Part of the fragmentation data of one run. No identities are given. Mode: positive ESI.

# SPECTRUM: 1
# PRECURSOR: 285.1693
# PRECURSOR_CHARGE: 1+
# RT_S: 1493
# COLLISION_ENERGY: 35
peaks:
193.0624, 100
211.0701, 69
267.0887, 43
175.1078, 26
157.1010, 14
147.1115, 11
194.1196, 10
110.9037, 10
133.1019, 8
212.1801, 8
131.1758, 5
95.1102, 4
119.0377, 3
165.1256, 3
249.2154, 3
83.0961, 3
149.0938, 2
268.2756, 2
//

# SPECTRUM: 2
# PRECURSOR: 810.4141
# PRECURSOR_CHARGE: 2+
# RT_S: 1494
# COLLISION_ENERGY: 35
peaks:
736.5461, 100
680.0947, 54
737.5021, 21
1164.4302, 17
666.0368, 15
801.7309, 15
722.6505, 13
1165.4712, 12
788.5415, 10
1221.5532, 8
1065.4662, 8
681.1750, 7
787.7842, 7
793.1752, 6
1222.5670, 5
994.3331, 5
1066.4222, 5
1166.4467, 4
//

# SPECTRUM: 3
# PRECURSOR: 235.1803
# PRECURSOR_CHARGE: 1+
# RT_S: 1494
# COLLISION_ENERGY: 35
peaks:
86.0277, 100
166.0130, 15
87.1146, 7
//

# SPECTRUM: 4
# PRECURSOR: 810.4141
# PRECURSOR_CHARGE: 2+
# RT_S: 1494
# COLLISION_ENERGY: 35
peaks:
736.7657, 100
680.4868, 48
802.5129, 48
737.5480, 23
1165.4680, 20
679.8755, 19
801.8489, 19
666.1841, 17
1164.4180, 13
788.5889, 12
722.8110, 11
1222.5002, 9
1066.4463, 7
1065.4666, 7
1166.4917, 6
793.6700, 6
1221.5210, 5
787.9419, 5
//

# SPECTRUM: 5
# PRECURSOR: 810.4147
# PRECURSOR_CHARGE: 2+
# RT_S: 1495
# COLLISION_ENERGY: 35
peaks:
736.3983, 100
737.1140, 90
679.8779, 51
680.5346, 41
1164.4121, 30
801.9829, 24
722.6661, 23
666.0839, 19
1165.4902, 18
787.8793, 17
1065.4374, 14
788.6849, 13
1221.4547, 12
1222.4614, 8
793.1075, 7
994.3648, 7
1166.5522, 6
1066.4749, 6
//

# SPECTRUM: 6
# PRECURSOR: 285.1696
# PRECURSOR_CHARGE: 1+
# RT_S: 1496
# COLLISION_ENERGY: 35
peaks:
193.1228, 100
211.1426, 75
267.0717, 54
175.1050, 26
157.1143, 14
147.0895, 11
110.9250, 9
133.0856, 8
212.1273, 6
95.0427, 5
131.0820, 4
83.0604, 3
91.0895, 3
268.1771, 3
129.1138, 2
243.1571, 2
121.0552, 2
//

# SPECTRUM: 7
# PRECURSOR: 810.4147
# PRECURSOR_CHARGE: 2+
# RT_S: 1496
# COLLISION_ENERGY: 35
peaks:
736.6196, 100
801.8471, 36
679.8749, 31
680.6548, 26
1164.4480, 19
737.4371, 17
1165.5221, 15
722.6613, 12
787.8051, 10
1221.5399, 10
1065.4644, 8
665.8301, 8
666.6265, 8
788.6166, 8
793.2014, 7
1066.5371, 6
794.1598, 5
994.4506, 5
//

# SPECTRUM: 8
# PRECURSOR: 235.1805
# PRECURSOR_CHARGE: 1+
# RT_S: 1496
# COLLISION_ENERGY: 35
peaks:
166.0872, 100
86.0619, 72
87.0792, 38
151.0746, 13
221.2313, 3
//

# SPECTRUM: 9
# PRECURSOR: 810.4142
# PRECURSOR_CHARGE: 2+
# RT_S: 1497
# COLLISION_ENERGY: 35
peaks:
736.3497, 100
680.0996, 83
737.0723, 82
1164.4315, 30
788.0415, 23
1165.5070, 19
801.7250, 19
666.0826, 18
722.5829, 18
1065.4299, 13
681.1401, 13
1221.4955, 11
793.1274, 10
1222.6255, 8
728.0942, 7
994.3525, 7
737.9754, 6
1066.4604, 6
//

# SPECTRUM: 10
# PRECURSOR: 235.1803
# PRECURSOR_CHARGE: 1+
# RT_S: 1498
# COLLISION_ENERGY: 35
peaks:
86.0672, 100
166.0887, 13
87.1242, 6
//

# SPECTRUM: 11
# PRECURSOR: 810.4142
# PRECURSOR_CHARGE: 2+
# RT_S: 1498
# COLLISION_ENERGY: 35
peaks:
736.4171, 100
737.0447, 95
680.6033, 58
801.8267, 46
679.7956, 43
1164.5046, 29
722.6082, 21
666.0576, 20
1165.5164, 19
788.5057, 17
1221.5305, 15
1065.4233, 15
802.6855, 13
787.8046, 13
737.8963, 12
794.0890, 11
994.3869, 10
793.0869, 8
//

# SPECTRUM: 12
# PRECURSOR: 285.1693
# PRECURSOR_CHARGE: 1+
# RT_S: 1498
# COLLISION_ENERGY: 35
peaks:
193.0812, 100
211.1368, 90
267.1411, 65
175.1667, 25
157.0803, 12
147.0751, 12
110.9423, 10
133.1087, 6
131.0502, 4
165.2060, 4
83.1026, 3
243.1601, 3
121.0850, 2
129.0816, 2
225.1398, 2
249.2457, 2
119.1302, 2
//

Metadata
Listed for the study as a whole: Jatropha curcas, blank sample
Instrument: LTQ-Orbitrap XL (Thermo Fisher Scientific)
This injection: organism: Jatropha curcas; isolate: KDRI2022_SE15_JC0001; tissue: fruit
Dataset: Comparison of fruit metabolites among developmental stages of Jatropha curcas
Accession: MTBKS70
